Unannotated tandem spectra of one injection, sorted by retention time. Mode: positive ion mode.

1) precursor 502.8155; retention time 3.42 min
#mz,rel. int. %
89.0593,82
90.0613,6
124.0801,13
131.0668,7
133.0850,100
134.0882,9
144.0758,15
155.0976,10
166.0895,19
175.0961,7
177.1106,55
178.1134,6
188.1023,23
199.1265,6
210.1190,19
221.1385,40
232.1307,10
243.1515,14
265.1637,13
494.8011,6
501.2607,43
502.8100,10

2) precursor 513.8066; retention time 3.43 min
#mz,rel. int. %
87.0453,11
89.0595,100
90.0624,9
133.0850,62
144.0772,15
166.0909,28
177.1105,49
188.1026,24
199.1236,9
210.1165,27
221.1369,22
232.1258,17
243.1519,18
254.1468,14
265.1602,12
276.1573,10
298.1696,12
502.8114,16
503.3191,11
503.8203,13
505.2925,85
505.7968,24

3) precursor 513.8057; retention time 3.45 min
#mz,rel. int. %
87.0412,12
89.0589,69
103.0362,9
117.0905,9
124.0803,14
133.0848,100
144.0733,9
155.1010,10
177.1103,49
188.1003,10
199.1239,9
210.1140,8
221.1336,17
232.1259,10
243.1517,15
254.1423,12
276.1543,17
494.3111,10
502.8118,10
505.2919,34
505.7970,26
513.8050,28

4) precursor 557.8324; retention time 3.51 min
#mz,rel. int. %
89.0590,91
90.0630,13
133.0848,100
144.0766,25
166.0912,18
177.1122,55
188.1052,16
210.1138,33
221.1371,19
232.1285,25
254.1412,27
265.1605,14
276.1591,11
538.3193,10
538.8347,10
546.8394,34
547.3410,32
549.3192,76
549.8188,53
550.3245,24
555.3540,27
557.8325,75

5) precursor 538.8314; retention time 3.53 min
#mz,rel. int. %
80.0551,20
87.0416,12
89.0594,61
102.0673,13
113.0583,5
117.0889,8
133.0850,100
155.0729,5
155.0974,19
166.0891,6
175.0988,5
177.1120,63
199.1264,33
221.1383,41
222.1394,10
243.1522,10
265.1687,10
275.0686,4
287.1827,5
309.1927,5
465.5544,4
532.3182,5

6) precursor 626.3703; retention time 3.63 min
#mz,rel. int. %
89.0596,27
124.0800,5
133.0843,43
155.1009,5
177.1129,24
199.1226,8
221.1390,12
245.9364,4
247.9377,5
265.1655,7
276.1560,6
289.9459,5
301.1565,4
394.9753,4
541.0083,8
559.0186,4
615.3563,5
615.8625,5
623.0322,100
623.8763,15
624.0330,33
624.3705,10

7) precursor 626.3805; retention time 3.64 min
#mz,rel. int. %
80.0544,4
89.0598,33
102.0659,4
124.0805,5
131.0708,4
133.0850,42
155.0997,10
177.1109,31
188.1049,4
199.1244,10
221.1374,21
243.1521,9
265.1644,6
301.1507,6
541.0072,9
615.3563,5
622.0263,4
623.0326,100
623.8742,12
624.0347,36
624.3662,5
624.8758,4

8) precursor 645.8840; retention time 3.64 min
#mz,rel. int. %
87.0461,15
89.0591,64
102.0678,9
124.0808,7
133.0848,95
144.0769,14
155.0967,9
166.0899,15
177.1138,42
210.1156,7
221.1368,19
232.1285,11
254.1409,14
265.1653,9
305.1470,9
634.8958,30
635.3981,18
637.3740,30
637.8777,16
643.4088,39
643.9031,18
645.8840,100

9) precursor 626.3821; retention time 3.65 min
#mz,rel. int. %
80.0531,4
87.0422,4
89.0586,23
102.0673,4
133.0848,20
155.0998,5
177.1099,19
199.1244,10
221.1351,9
246.9207,4
247.9372,6
285.9510,4
301.1536,7
309.1896,4
351.9572,6
353.2144,4
468.2445,4
541.0115,7
622.0257,4
623.0322,100
623.8723,5
624.0328,35

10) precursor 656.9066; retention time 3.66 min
#mz,rel. int. %
89.0592,69
124.0788,8
131.0683,8
133.0851,100
144.0771,9
155.1002,5
177.1108,57
188.1030,13
199.1233,7
210.1153,8
221.1358,21
243.1514,16
254.1445,8
265.1630,9
276.1528,7
287.1796,6
648.3989,6
648.9043,6
653.3779,18
654.3955,13
655.3544,24
656.9053,26

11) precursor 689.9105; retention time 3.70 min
#mz,rel. int. %
89.0589,58
113.0619,16
124.0811,11
133.0843,80
144.0759,41
166.0883,18
177.1140,40
219.1175,10
223.1307,12
432.2646,10
481.2906,10
678.8314,10
678.9163,29
679.4230,19
679.9237,12
680.9317,10
681.3966,34
681.9026,17
682.4027,10
687.4378,100
687.9349,82
689.9111,95

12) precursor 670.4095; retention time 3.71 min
#mz,rel. int. %
87.0413,33
89.0592,54
103.0391,14
124.0790,17
133.0846,100
134.0927,12
136.0207,9
151.1156,9
155.0694,13
177.1117,74
199.1271,17
221.1402,37
222.1488,10
243.1443,12
265.1596,25
309.1974,14
310.1954,10
327.1721,18
633.4654,9
667.9001,20
668.3970,24
668.8977,12

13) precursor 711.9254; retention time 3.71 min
#mz,rel. int. %
89.0614,20
131.0722,8
133.0855,81
134.0854,13
155.0739,10
155.0952,15
177.1128,17
193.0530,11
221.1397,9
265.1627,11
477.8904,10
700.9369,17
701.4288,16
701.9436,11
703.4269,32
703.8082,11
704.4155,15
704.9133,12
709.4486,84
709.8749,8
709.9543,50
711.9247,100

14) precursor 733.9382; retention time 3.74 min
#mz,rel. int. %
89.0602,19
102.0685,11
121.0996,13
127.0773,12
133.0851,59
142.0904,17
144.0786,17
177.1122,49
221.1404,21
295.6927,13
427.1056,13
431.1932,11
618.2127,12
714.9552,11
722.9426,32
723.4424,15
725.4307,30
725.9338,14
731.4573,100
731.9661,47
732.2480,16
733.9349,94

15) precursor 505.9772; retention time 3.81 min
#mz,rel. int. %
80.0545,25
87.0419,10
89.0588,48
102.0667,19
124.0793,23
133.0848,100
146.0943,36
155.0957,16
161.0986,6
166.0908,9
175.0979,6
177.1114,46
179.0684,7
186.1159,6
187.1553,10
188.1012,7
190.1215,7
199.1202,7
221.1363,12
265.1698,8
503.2693,6
504.2888,6

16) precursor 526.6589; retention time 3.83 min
#mz,rel. int. %
80.0543,15
87.0455,15
89.0591,87
102.0677,27
121.0672,12
121.1000,14
133.0844,100
134.0891,24
144.0769,18
146.0909,12
155.0968,12
166.0903,11
175.0960,10
177.1115,60
178.1121,13
188.1056,19
210.1157,10
215.1267,26
221.1372,35
243.1484,10
271.1363,10
524.6249,9

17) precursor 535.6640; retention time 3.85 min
#mz,rel. int. %
87.0415,16
89.0596,66
102.0670,28
111.0723,22
117.0896,20
124.0793,43
131.0670,13
133.0844,100
134.0856,12
146.0930,22
149.0959,10
153.0901,11
155.0966,22
168.0757,9
177.1124,63
199.1233,15
215.0981,11
221.1378,25
277.8207,11
436.2421,11
532.2750,14
533.2559,25

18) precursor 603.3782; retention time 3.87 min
#mz,rel. int. %
89.0563,5
115.0738,3
133.0855,12
177.1060,5
197.1187,3
215.1272,100
216.1293,10
259.1538,13
285.1644,3
301.1512,6
303.1808,14
304.1884,3
317.1465,3
347.2038,5
391.2294,3
567.3395,13
568.3484,6
585.3498,15
586.3475,5
587.3611,3
601.2696,3
603.3801,22

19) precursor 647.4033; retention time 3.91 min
#mz,rel. int. %
89.0575,13
115.0745,4
117.0890,3
133.0836,7
177.1124,7
197.1194,5
215.1263,100
216.1307,16
221.1411,6
259.1531,18
285.1659,6
303.1806,21
338.2286,3
347.1693,3
505.2983,3
611.3626,13
612.3606,3
628.2626,3
629.3727,15
630.3810,8
644.0214,3
647.4061,26

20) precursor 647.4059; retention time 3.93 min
#mz,rel. int. %
89.0603,25
133.0835,9
177.1121,4
197.1187,12
215.1268,100
216.1324,11
241.1448,9
249.9967,4
259.1526,26
260.1548,6
299.1317,4
303.1794,11
347.2066,5
436.2653,5
523.3058,4
524.3071,4
611.3663,16
612.3655,5
629.3738,16
630.3683,7
644.0157,5
647.4010,30

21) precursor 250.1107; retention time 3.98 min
#mz,rel. int. %
79.0533,8
123.0430,6
134.0450,6
135.0760,8
160.0670,5
161.0177,5
165.0172,7
182.0513,71
184.0467,8
204.1407,5
250.1110,100

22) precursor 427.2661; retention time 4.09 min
#mz,rel. int. %
121.0746,10
131.0885,5
133.0852,10
162.0937,3
175.1311,7
179.1069,4
239.1691,4
260.1565,5
279.1516,5
305.1436,7
306.1368,6
312.0719,4
329.2586,4
334.2484,4
339.1777,8
365.1549,16
367.2108,4
410.2498,4
425.1751,34
425.2316,14
425.2926,6
427.2654,100

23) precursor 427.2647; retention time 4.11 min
#mz,rel. int. %
88.0336,5
107.0875,4
117.0868,6
161.1035,4
161.1271,5
174.0861,5
192.1367,5
225.0412,4
235.1208,6
253.1527,5
271.1206,5
305.1385,5
312.1761,4
365.1514,8
366.1557,4
368.1989,6
371.2372,6
409.2455,4
425.1763,33
425.2386,7
425.2923,16
427.2635,100

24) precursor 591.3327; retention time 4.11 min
#mz,rel. int. %
80.0541,9
89.0583,20
133.0833,14
155.0684,8
155.0977,10
160.1053,6
168.1061,6
177.1112,19
199.1284,10
243.1619,10
279.0866,6
299.1347,18
317.1126,7
365.0924,6
394.1076,7
407.9939,6
464.2247,7
466.2389,7
467.2310,12
589.2253,8
589.3026,22
591.3351,100

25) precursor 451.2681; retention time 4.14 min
#mz,rel. int. %
89.0596,7
115.0756,7
142.0868,5
148.1214,7
155.0657,7
159.1195,7
185.1129,7
187.1484,11
223.7603,6
257.1851,5
273.1542,8
279.1687,5
280.0030,6
299.1800,6
305.1216,9
313.1808,5
349.2253,9
391.2404,9
430.3171,7
449.2612,7
449.3581,6
451.2660,100

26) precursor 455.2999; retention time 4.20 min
#mz,rel. int. %
111.0566,7
124.0790,16
135.1124,8
149.0909,9
157.1007,8
175.1456,13
177.1177,9
181.0467,9
194.1122,8
204.1335,8
334.2448,10
356.8315,11
374.2145,7
388.2480,9
392.2605,7
419.2419,8
420.7171,8
422.7633,9
438.2333,8
453.2380,11
453.2998,23
455.2981,100

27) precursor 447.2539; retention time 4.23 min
#mz,rel. int. %
95.0492,8
109.1040,6
117.0711,5
133.0608,11
133.0854,8
137.0637,5
141.0730,9
149.0973,8
159.0677,6
175.8571,6
176.1587,6
193.0491,9
309.9142,6
331.1084,6
401.1209,6
411.2672,7
427.2659,7
428.3126,7
429.2997,6
445.2134,6
445.2523,7
447.2542,100

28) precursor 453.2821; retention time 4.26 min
#mz,rel. int. %
87.0446,4
144.0752,5
145.1000,7
154.9181,6
156.9458,6
171.1111,5
175.1130,4
213.1605,5
251.2377,6
275.1257,5
298.2733,4
319.2481,4
339.1544,4
351.2705,6
379.2559,4
391.2479,4
393.1024,4
393.2579,8
408.2798,4
442.7646,4
451.2699,11
453.2836,100

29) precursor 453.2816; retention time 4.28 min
#mz,rel. int. %
119.0839,2
120.0817,2
133.1041,5
143.1026,2
157.1068,1
160.0379,1
173.0629,2
251.1402,2
335.1487,2
335.2711,2
351.2498,2
357.6628,1
394.2668,2
399.2846,2
410.2189,2
435.2828,1
437.3025,2
450.2427,2
450.3864,2
451.2285,2
451.2682,6
453.2806,100

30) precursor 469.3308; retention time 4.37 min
#mz,rel. int. %
100.0799,15
121.0997,19
124.0899,13
151.1139,13
161.1287,14
173.1220,18
175.1492,15
177.1581,15
203.1483,15
212.1745,13
215.1403,23
231.0654,12
257.1359,15
257.2416,13
263.1629,14
319.2183,16
329.1433,14
405.3195,33
433.3242,13
451.3227,17
467.2611,21
469.3314,100

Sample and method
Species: Homo sapiens
Acquired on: maXis impact HD
Sample: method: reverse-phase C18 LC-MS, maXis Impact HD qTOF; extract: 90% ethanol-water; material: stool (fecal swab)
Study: American Gut Phase 1 - Metabolomics
